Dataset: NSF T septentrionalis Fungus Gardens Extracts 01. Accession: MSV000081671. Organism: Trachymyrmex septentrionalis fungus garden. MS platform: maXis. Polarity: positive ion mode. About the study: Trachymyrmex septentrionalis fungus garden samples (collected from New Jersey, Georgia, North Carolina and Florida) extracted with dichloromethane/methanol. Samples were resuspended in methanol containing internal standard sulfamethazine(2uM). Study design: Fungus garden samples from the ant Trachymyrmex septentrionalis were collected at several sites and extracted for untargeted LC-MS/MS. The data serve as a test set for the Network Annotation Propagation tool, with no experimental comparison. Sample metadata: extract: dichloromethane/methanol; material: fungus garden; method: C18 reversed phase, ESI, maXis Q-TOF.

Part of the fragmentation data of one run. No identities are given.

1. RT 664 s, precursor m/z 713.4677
DOMINANT (over 50%): [713.4628]
MINOR (5 to 20%): [211.0603 / 289.1683 / 415.2319 / 518.0419 / 651.9471 / 664.0313 / 677.4254 / 693.4891 / 710.5237]

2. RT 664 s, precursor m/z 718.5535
DOMINANT (over 50%): [705.4979]
MAJOR (20 to 50%): [191.1460 / 365.1501 / 579.3560]
MINOR (5 to 20%): [215.0535 / 383.1615 / 580.3664 / 607.3885 / 703.4993 / 705.7216]

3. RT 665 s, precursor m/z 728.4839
DOMINANT (over 50%): [728.4901]
MAJOR (20 to 50%): [726.4725]
MINOR (5 to 20%): [296.2096 / 307.1435 / 311.2938 / 323.1046 / 503.3412 / 680.3829 / 724.5447 / 725.4986]

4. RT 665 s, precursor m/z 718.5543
DOMINANT (over 50%): [705.4990]
MAJOR (20 to 50%): [453.2106 / 579.3541]
MINOR (5 to 20%): [191.1404 / 215.0416 / 271.1110 / 309.0908 / 341.7162 / 439.2770 / 706.5274]

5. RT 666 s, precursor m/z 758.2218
DOMINANT (over 50%): [299.0604]
MAJOR (20 to 50%): [281.0505 / 415.0410]
MINOR (5 to 20%): [239.0967 / 241.0912 / 355.0681 / 359.0307 / 360.0365 / 416.0307 / 756.5161]

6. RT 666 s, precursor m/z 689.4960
DOMINANT (over 50%): [689.4941]
MAJOR (20 to 50%): [577.3721]
MINOR (5 to 20%): [223.0479 / 242.0728 / 506.3191 / 565.3418 / 579.3713 / 580.3787 / 686.4235 / 687.5591]

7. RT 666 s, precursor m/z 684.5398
DOMINANT (over 50%): [221.0465 / 239.0548]
MAJOR (20 to 50%): [295.1072 / 353.0944 / 479.2321 / 557.2797 / 571.4457 / 605.3719]
MINOR (5 to 20%): [327.0739 / 328.0811]

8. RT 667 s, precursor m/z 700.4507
DOMINANT (over 50%): [683.4217]
MAJOR (20 to 50%): [327.0748 / 453.2177 / 557.2729 / 579.3580 / 684.4157]
MINOR (5 to 20%): [215.0459 / 558.2839 / 605.3762 / 655.5497]

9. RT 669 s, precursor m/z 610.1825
DOMINANT (over 50%): [355.0719]
MAJOR (20 to 50%): [239.0956 / 267.0009 / 285.0090 / 299.0638 / 356.0733 / 415.0399 / 418.9943 / 420.9947]
MINOR (5 to 20%): [357.0630]

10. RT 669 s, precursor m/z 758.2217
DOMINANT (over 50%): [299.0624 / 359.0293 / 415.0367]
MAJOR (20 to 50%): [225.0430 / 239.0952 / 281.0507 / 300.0624 / 341.0172 / 355.0695 / 429.0890]

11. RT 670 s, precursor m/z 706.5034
DOMINANT (over 50%): [322.1681 / 434.2895 / 453.2169 / 579.3600]
MAJOR (20 to 50%): [286.1410 / 350.1529 / 454.2203 / 462.2889 / 580.3633 / 706.5098]

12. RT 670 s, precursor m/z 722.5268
DOMINANT (over 50%): [705.4995]
MAJOR (20 to 50%): [579.3605 / 706.5070]
MINOR (5 to 20%): [453.2173 / 454.2259 / 580.3685 / 707.5031]
TRACE (up to 5%): [310.9619 / 439.1952 / 565.3434]

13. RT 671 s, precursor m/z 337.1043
DOMINANT (over 50%): [256.2634]
MAJOR (20 to 50%): [224.1263]
MINOR (5 to 20%): [225.1215 / 228.0471 / 257.2766 / 264.1243 / 277.1542]

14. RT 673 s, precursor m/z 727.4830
DOMINANT (over 50%): [727.4838]
TRACE (up to 5%): [195.1225 / 328.0790 / 335.1597 / 454.2249 / 580.3367 / 706.5172 / 707.4940 / 708.5004 / 725.5511]

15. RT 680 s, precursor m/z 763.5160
DOMINANT (over 50%): [579.3606 / 664.3323 / 705.4929]
MAJOR (20 to 50%): [361.0251 / 453.2149 / 580.3652 / 665.3173 / 706.4913]
MINOR (5 to 20%): [663.2974 / 696.2942]

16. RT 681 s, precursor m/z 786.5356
DOMINANT (over 50%): [495.2734 / 551.3318 / 607.3855 / 608.3910]
MAJOR (20 to 50%): [552.3326 / 663.4547]
MINOR (5 to 20%): [496.2735 / 607.4727 / 663.4876 / 664.4635]

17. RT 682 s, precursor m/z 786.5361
DOMINANT (over 50%): [551.3268 / 607.3978]
MAJOR (20 to 50%): [495.2650 / 552.3314 / 608.3937 / 663.4539]
MINOR (5 to 20%): [439.1938 / 553.3332 / 664.4614 / 784.0190]

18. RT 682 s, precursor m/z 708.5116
DOMINANT (over 50%): [495.2701 / 551.3309 / 579.3668 / 607.3922 / 608.3940 / 705.4941]
MAJOR (20 to 50%): [453.2250 / 454.2253 / 552.3322 / 706.4945]

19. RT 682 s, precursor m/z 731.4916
DOMINANT (over 50%): [686.4361 / 687.4421 / 727.4792 / 728.4857]
MAJOR (20 to 50%): [647.4254 / 688.4464 / 721.3805 / 729.4899]
MINOR (5 to 20%): [607.3981 / 720.3796]

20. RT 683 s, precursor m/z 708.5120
DOMINANT (over 50%): [495.2625 / 551.3271 / 552.3304 / 607.3918 / 663.4518 / 705.5078]
MAJOR (20 to 50%): [453.2188 / 579.3605 / 580.3624 / 706.5074]

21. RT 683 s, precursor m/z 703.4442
DOMINANT (over 50%): [685.4371]
MAJOR (20 to 50%): [579.3609 / 580.3617 / 686.4366]
MINOR (5 to 20%): [263.0534 / 359.0244 / 453.2196 / 454.2256 / 687.4267 / 701.4130]

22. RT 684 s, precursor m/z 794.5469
DOMINANT (over 50%): [551.3304]
MAJOR (20 to 50%): [552.3254 / 607.3890 / 663.4541]
MINOR (5 to 20%): [241.1645 / 440.2130 / 495.2619 / 608.3900 / 665.4642 / 757.3560]

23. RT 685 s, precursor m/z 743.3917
DOMINANT (over 50%): [685.4343]
MAJOR (20 to 50%): [686.4363]
MINOR (5 to 20%): [255.2057 / 485.3513 / 495.2572 / 551.3472 / 552.3416 / 607.4022 / 687.4373 / 741.5012]

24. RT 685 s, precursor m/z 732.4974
DOMINANT (over 50%): [728.4856 / 729.4916]
MAJOR (20 to 50%): [551.3304 / 607.3924 / 730.4940]
MINOR (5 to 20%): [495.2630 / 552.3177 / 663.4379 / 688.4493 / 721.3868]

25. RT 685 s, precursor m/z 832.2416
DOMINANT (over 50%): [239.0962 / 299.0600 / 355.0740]
MAJOR (20 to 50%): [240.1030 / 281.0501 / 300.0621 / 301.0595 / 356.0644 / 357.0658 / 416.0358]

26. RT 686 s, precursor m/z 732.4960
DOMINANT (over 50%): [728.4886 / 729.4905]
MAJOR (20 to 50%): [730.4901]
MINOR (5 to 20%): [551.3232 / 552.3300 / 607.3868 / 663.4756 / 688.5201 / 719.5444 / 730.9185]

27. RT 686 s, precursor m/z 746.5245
DOMINANT (over 50%): [685.4358]
MAJOR (20 to 50%): [551.3349 / 607.4080 / 686.4492 / 705.5023 / 744.5180]
MINOR (5 to 20%): [297.2285 / 552.3377 / 721.0181 / 743.6036]

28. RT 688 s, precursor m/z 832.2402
DOMINANT (over 50%): [355.0692]
MAJOR (20 to 50%): [239.0930 / 299.0625 / 356.0726 / 359.0271]
MINOR (5 to 20%): [281.0500 / 300.0629 / 341.0168 / 357.0688 / 415.0397]

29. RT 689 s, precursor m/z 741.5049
DOMINANT (over 50%): [741.5082]
MINOR (5 to 20%): [229.1968 / 370.9460 / 446.9614 / 536.3964 / 607.3787 / 685.4316 / 686.4268 / 737.5159 / 739.4135]

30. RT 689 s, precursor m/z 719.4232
DOMINANT (over 50%): [579.3610 / 705.4989]
MAJOR (20 to 50%): [453.2181 / 706.5038 / 719.4193]
MINOR (5 to 20%): [327.0777 / 551.3312 / 580.3624 / 607.4000]
TRACE (up to 5%): [454.2142]

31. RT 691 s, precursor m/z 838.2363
DOMINANT (over 50%): [355.0680 / 356.0744 / 357.0685]
MAJOR (20 to 50%): [299.0623 / 300.0659 / 375.0860 / 417.0369 / 429.0888 / 431.0885 / 506.1032]

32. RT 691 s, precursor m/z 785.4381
DOMINANT (over 50%): [727.4761 / 728.4789]
MAJOR (20 to 50%): [729.4836]
MINOR (5 to 20%): [543.2653 / 603.3132 / 607.3900 / 641.4496 / 705.5081 / 764.8539 / 782.5209]

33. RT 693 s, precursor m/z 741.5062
DOMINANT (over 50%): [741.5032]
MAJOR (20 to 50%): [259.2418]
MINOR (5 to 20%): [212.0287 / 237.0906 / 391.2841 / 455.2694 / 519.3834 / 739.4779 / 739.5966 / 739.6602]

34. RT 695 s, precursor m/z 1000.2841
DOMINANT (over 50%): [355.0693]
MAJOR (20 to 50%): [299.0670 / 359.0313 / 360.0251 / 371.1002 / 373.0764 / 429.0847 / 430.0873]
MINOR (5 to 20%): [356.0668 / 372.1122]

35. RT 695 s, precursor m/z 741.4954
DOMINANT (over 50%): [741.4991]
MINOR (5 to 20%): [255.2086 / 270.1516 / 331.2679 / 377.2100 / 392.2793 / 587.2730 / 687.4417 / 700.4629 / 738.5165]

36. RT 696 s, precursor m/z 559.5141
DOMINANT (over 50%): [559.5208]
MINOR (5 to 20%): [423.0077 / 457.2851 / 500.2689 / 515.2277 / 522.5012 / 556.4671]
TRACE (up to 5%): [288.1529]

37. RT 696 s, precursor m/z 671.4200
DOMINANT (over 50%): [671.4203]
MINOR (5 to 20%): [188.1476 / 270.1124 / 302.0553 / 377.3296 / 388.3268 / 574.5759 / 615.4879 / 669.5125 / 669.5829]

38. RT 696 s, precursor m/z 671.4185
DOMINANT (over 50%): [671.4251]
MAJOR (20 to 50%): [219.0662 / 615.5764]
MINOR (5 to 20%): [215.0461 / 242.0639 / 387.3346 / 501.4168 / 642.0931 / 667.5807 / 669.5107]

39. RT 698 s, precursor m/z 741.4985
DOMINANT (over 50%): [741.5022]
MINOR (5 to 20%): [233.1754 / 370.3554 / 391.2777 / 463.3053 / 551.3145 / 551.5091 / 686.4617 / 721.5250 / 739.6661]

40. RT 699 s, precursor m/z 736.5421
DOMINANT (over 50%): [719.5181]
MAJOR (20 to 50%): [453.2207 / 593.3656 / 720.5204]
MINOR (5 to 20%): [194.1939 / 429.2664 / 509.1970 / 594.3800 / 699.5164 / 721.5210]

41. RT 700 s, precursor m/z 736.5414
DOMINANT (over 50%): [719.5153]
MAJOR (20 to 50%): [593.3754 / 594.3746 / 720.5129 / 733.4438]
MINOR (5 to 20%): [327.0901 / 453.2233 / 468.2325 / 579.3640 / 717.4910]

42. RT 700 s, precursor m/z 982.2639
DOMINANT (over 50%): [355.0728]
MAJOR (20 to 50%): [225.0382 / 356.0736 / 359.0336 / 371.0989 / 373.0899]
MINOR (5 to 20%): [303.0342 / 358.0761 / 429.0746 / 430.0787]

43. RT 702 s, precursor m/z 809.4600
DOMINANT (over 50%): [553.4141 / 553.4919 / 558.2828 / 618.4979 / 661.4427 / 664.3047 / 692.5053 / 718.1353 / 740.4540 / 805.6169]

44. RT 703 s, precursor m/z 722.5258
DOMINANT (over 50%): [579.3560 / 705.4954 / 706.4993]
MAJOR (20 to 50%): [453.2200 / 580.3664]
MINOR (5 to 20%): [327.0796 / 454.2205 / 495.2766 / 581.3751 / 707.5007]

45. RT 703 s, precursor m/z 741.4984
DOMINANT (over 50%): [741.4969]
MINOR (5 to 20%): [720.5101]
TRACE (up to 5%): [177.1674 / 321.1883 / 373.3124 / 389.2451 / 528.3376 / 623.5087 / 686.4314 / 739.4875]

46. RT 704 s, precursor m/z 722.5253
DOMINANT (over 50%): [579.3568 / 705.5020]
MAJOR (20 to 50%): [453.2170 / 706.5074]
MINOR (5 to 20%): [454.2191 / 580.3737 / 595.4049 / 611.9893 / 707.5011]
TRACE (up to 5%): [633.0127]

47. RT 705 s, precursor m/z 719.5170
DOMINANT (over 50%): [579.3625 / 705.5049]
MAJOR (20 to 50%): [327.0782 / 453.2242 / 706.4944]
MINOR (5 to 20%): [551.3300 / 580.3575 / 593.3664 / 717.5261 / 719.5122]

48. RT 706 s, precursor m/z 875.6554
DOMINANT (over 50%): [875.6516]
MINOR (5 to 20%): [235.9825 / 310.2793 / 345.1635 / 415.1632 / 530.6292 / 727.5038 / 763.5294 / 844.1163 / 874.1505]

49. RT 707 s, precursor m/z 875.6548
DOMINANT (over 50%): [875.6541]
MINOR (5 to 20%): [197.0770 / 292.2816 / 308.2671 / 312.3013 / 660.1529 / 728.4916 / 805.5225 / 817.7335 / 844.0936]

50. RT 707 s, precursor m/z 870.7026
DOMINANT (over 50%): [309.2787]
MAJOR (20 to 50%): [307.2639 / 308.2672 / 309.3215 / 310.2750 / 809.4665]
MINOR (5 to 20%): [311.2837 / 323.2842 / 741.5114 / 811.4731]

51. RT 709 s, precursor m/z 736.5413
DOMINANT (over 50%): [719.5120]
MAJOR (20 to 50%): [720.5151]
MINOR (5 to 20%): [392.2161 / 453.2121 / 454.2136 / 561.3957 / 580.3535 / 593.3600 / 594.3726 / 721.5223]

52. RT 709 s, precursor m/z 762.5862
DOMINANT (over 50%): [762.5863]
MAJOR (20 to 50%): [650.4711 / 705.4928]
MINOR (5 to 20%): [172.0734 / 310.2927 / 349.3528 / 538.3328 / 548.3898 / 605.5164 / 606.4613]

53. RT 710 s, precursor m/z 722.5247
DOMINANT (over 50%): [579.3541 / 705.5013]
MAJOR (20 to 50%): [453.2119 / 580.3564 / 593.3863 / 719.5157 / 720.5155]
MINOR (5 to 20%): [327.0722 / 550.6653 / 706.4914]

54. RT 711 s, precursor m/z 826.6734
DOMINANT (over 50%): [307.2625 / 309.2768]
MINOR (5 to 20%): [239.0888 / 308.2632 / 316.9408 / 351.2164 / 394.0663 / 617.1877 / 631.4595 / 824.4679]

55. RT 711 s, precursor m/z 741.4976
DOMINANT (over 50%): [741.4970]
TRACE (up to 5%): [416.1406 / 454.2291 / 469.2246 / 682.1760 / 719.4825 / 720.5216 / 721.5273 / 739.4899 / 739.7031]

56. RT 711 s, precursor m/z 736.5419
DOMINANT (over 50%): [719.5112]
MAJOR (20 to 50%): [579.3567 / 593.3712 / 720.5140]
MINOR (5 to 20%): [453.2134 / 454.2138 / 580.3659 / 594.3696 / 721.5253 / 734.5269]

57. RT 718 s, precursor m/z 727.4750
DOMINANT (over 50%): [727.4732]
MINOR (5 to 20%): [263.0371 / 279.2628 / 607.3823 / 671.5442 / 685.4359 / 686.4413 / 695.2011 / 706.4970 / 725.6859]

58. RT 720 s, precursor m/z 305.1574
DOMINANT (over 50%): [305.1583]
MINOR (5 to 20%): [173.1060 / 178.1339 / 219.1334 / 222.8678 / 230.1622 / 234.8967 / 240.8701]
TRACE (up to 5%): [264.1417]

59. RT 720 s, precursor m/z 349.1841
DOMINANT (over 50%): [349.1835]
MINOR (5 to 20%): [176.1057 / 264.9912 / 347.1684]

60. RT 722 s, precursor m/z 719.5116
DOMINANT (over 50%): [579.3554 / 593.3867 / 719.5049]
MAJOR (20 to 50%): [327.0775 / 453.2152 / 468.2438 / 580.3547 / 594.3679 / 717.5569]
MINOR (5 to 20%): [717.4490]

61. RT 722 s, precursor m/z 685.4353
DOMINANT (over 50%): [685.4363]
MINOR (5 to 20%): [191.1562 / 235.2343 / 284.2456 / 359.0255 / 505.3462 / 510.0310 / 552.3332 / 553.3124 / 668.1359]

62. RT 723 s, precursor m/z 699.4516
DOMINANT (over 50%): [699.4507]
MAJOR (20 to 50%): [355.0743]
MINOR (5 to 20%): [297.1983 / 299.0639 / 305.1552 / 351.2161 / 371.0986 / 517.9549 / 561.3165 / 669.4532]

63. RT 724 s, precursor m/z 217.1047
DOMINANT (over 50%): [217.1037]
MINOR (5 to 20%): [200.1258 / 201.0625 / 201.1152 / 202.0942 / 215.1518]

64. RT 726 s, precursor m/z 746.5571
DOMINANT (over 50%): [195.0024 / 743.5037 / 746.5622]
MAJOR (20 to 50%): [551.5072 / 603.5377 / 604.5442 / 633.4452 / 742.4989 / 743.5814 / 744.5749]

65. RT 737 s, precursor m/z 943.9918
DOMINANT (over 50%): [943.9962]
MINOR (5 to 20%): [248.8994 / 250.9396 / 290.9187 / 366.8797 / 453.1706 / 583.7922 / 631.3042 / 816.7468 / 848.4807]

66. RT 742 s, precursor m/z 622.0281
DOMINANT (over 50%): [622.0255]
MAJOR (20 to 50%): [477.9835]
MINOR (5 to 20%): [174.9916 / 291.0382 / 356.2251 / 420.8004 / 429.7508 / 448.7074 / 540.0093 / 585.6365]

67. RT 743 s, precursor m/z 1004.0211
DOMINANT (over 50%): [943.9896]
MAJOR (20 to 50%): [945.0182]
MINOR (5 to 20%): [197.9931 / 307.9316 / 386.4648 / 764.0016 / 769.6879 / 808.7374 / 893.8182 / 944.9709]

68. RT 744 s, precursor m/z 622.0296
DOMINANT (over 50%): [622.0237]
MINOR (5 to 20%): [214.9216 / 358.8106 / 424.7283 / 457.0013 / 457.7093 / 500.2074 / 519.6710 / 540.9866 / 583.7214]

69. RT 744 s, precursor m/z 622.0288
DOMINANT (over 50%): [622.0278]
MINOR (5 to 20%): [190.8680 / 316.3524 / 390.7968 / 448.8015 / 457.1081 / 478.2576 / 490.0890 / 527.1717 / 540.0001]

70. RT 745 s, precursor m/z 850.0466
DOMINANT (over 50%): [807.9989]
MINOR (5 to 20%): [239.9929 / 252.8932 / 264.9122 / 446.1767 / 559.8857 / 646.2311 / 809.0126 / 810.0186 / 824.4319]

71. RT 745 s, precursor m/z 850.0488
DOMINANT (over 50%): [807.9974]
MAJOR (20 to 50%): [808.9988]
MINOR (5 to 20%): [212.9647 / 232.9388 / 319.0592 / 663.8065 / 724.6222 / 730.0577 / 741.3168 / 758.4548]

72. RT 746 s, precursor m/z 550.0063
DOMINANT (over 50%): [310.0961 / 319.9914 / 330.9661 / 341.9167 / 385.9646 / 407.8077 / 415.3345 / 415.4122 / 433.8058 / 452.1633]

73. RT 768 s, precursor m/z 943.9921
DOMINANT (over 50%): [943.9871]
MINOR (5 to 20%): [240.9929 / 442.4959 / 514.7750 / 604.8646 / 609.6596 / 632.5643 / 665.8519 / 774.1801 / 793.9821]

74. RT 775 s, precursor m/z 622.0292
DOMINANT (over 50%): [622.0291]
MAJOR (20 to 50%): [540.0036]
MINOR (5 to 20%): [250.8325 / 314.9438 / 373.4495 / 395.9764 / 413.9762 / 475.9826 / 477.9974 / 486.7931]

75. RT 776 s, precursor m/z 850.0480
DOMINANT (over 50%): [807.9993]
MAJOR (20 to 50%): [808.9988]
MINOR (5 to 20%): [461.8078 / 540.8679 / 564.7308 / 567.8756 / 578.3055 / 592.8730 / 699.8494 / 720.8058]

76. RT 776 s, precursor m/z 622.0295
DOMINANT (over 50%): [622.0328]
MINOR (5 to 20%): [195.0105 / 331.2202 / 362.1406 / 477.9923 / 498.6783 / 540.0142 / 558.0133 / 559.0095 / 561.8465]

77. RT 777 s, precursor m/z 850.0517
DOMINANT (over 50%): [808.0090]
MAJOR (20 to 50%): [763.0266]
MINOR (5 to 20%): [379.9739 / 432.7763 / 577.7786 / 629.7574 / 731.7258 / 808.1390 / 808.9943 / 810.0004]

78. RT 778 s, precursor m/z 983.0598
DOMINANT (over 50%): [922.0092]
MINOR (5 to 20%): [421.8418 / 524.8214 / 611.7142 / 615.8419 / 710.1618 / 710.8525 / 742.9462 / 822.5236 / 923.0062]

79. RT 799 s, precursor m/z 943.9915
DOMINANT (over 50%): [943.9906]
MINOR (5 to 20%): [603.3622 / 623.9377 / 637.3284 / 658.8412 / 662.6773 / 672.9761 / 695.6130 / 748.4424 / 765.2020]

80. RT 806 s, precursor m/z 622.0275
DOMINANT (over 50%): [622.0265]
MINOR (5 to 20%): [371.0035 / 432.3031 / 434.8282 / 447.9352 / 472.2973 / 472.8520 / 539.9990 / 557.9948 / 559.0258]

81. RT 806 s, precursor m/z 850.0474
DOMINANT (over 50%): [808.0123 / 809.0162]
MINOR (5 to 20%): [218.1028 / 474.9100 / 516.9515 / 555.9520 / 595.9224 / 614.8654 / 623.8521 / 624.9596]

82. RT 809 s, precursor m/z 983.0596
DOMINANT (over 50%): [922.0090]
MINOR (5 to 20%): [183.0608 / 199.0576 / 526.9120 / 739.8563 / 827.6459 / 836.6411 / 922.9928 / 926.6548 / 943.9671]

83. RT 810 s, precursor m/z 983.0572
DOMINANT (over 50%): [922.0085]
MAJOR (20 to 50%): [662.8571 / 923.0045]
MINOR (5 to 20%): [342.0245 / 471.1250 / 710.7745 / 715.6794 / 742.6249 / 797.2451 / 923.0634]

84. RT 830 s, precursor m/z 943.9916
DOMINANT (over 50%): [943.9992]
MINOR (5 to 20%): [210.9686 / 227.1678 / 499.8342 / 524.0551 / 605.0812 / 624.9006 / 700.6685 / 740.1805 / 788.1533]

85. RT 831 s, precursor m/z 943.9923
DOMINANT (over 50%): [943.9883]
MINOR (5 to 20%): [514.7242 / 650.0111 / 654.7941 / 667.7736 / 670.8372 / 679.0270 / 729.8891 / 774.7651 / 893.8505]

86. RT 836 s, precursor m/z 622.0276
DOMINANT (over 50%): [622.0294]
MAJOR (20 to 50%): [540.0154]
MINOR (5 to 20%): [310.1020 / 352.8748 / 372.8247 / 422.3401 / 436.9521 / 475.9817 / 481.9152 / 513.9738]

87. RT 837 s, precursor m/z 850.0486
DOMINANT (over 50%): [808.0042]
MAJOR (20 to 50%): [809.0067]
MINOR (5 to 20%): [485.9034 / 497.8730 / 505.9642 / 545.9460 / 594.7396 / 625.7620 / 650.8192 / 653.7680]

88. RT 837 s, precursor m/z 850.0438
DOMINANT (over 50%): [807.9995]
MAJOR (20 to 50%): [409.0676]
MINOR (5 to 20%): [370.0131 / 398.7818 / 444.9418 / 609.6548 / 668.8165 / 675.9763 / 704.8297 / 809.0115]

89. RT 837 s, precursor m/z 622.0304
DOMINANT (over 50%): [622.0317]
MAJOR (20 to 50%): [415.9753]
MINOR (5 to 20%): [311.8446 / 331.9280 / 352.9451 / 368.8976 / 378.9537 / 478.0072 / 540.0048 / 541.0136]
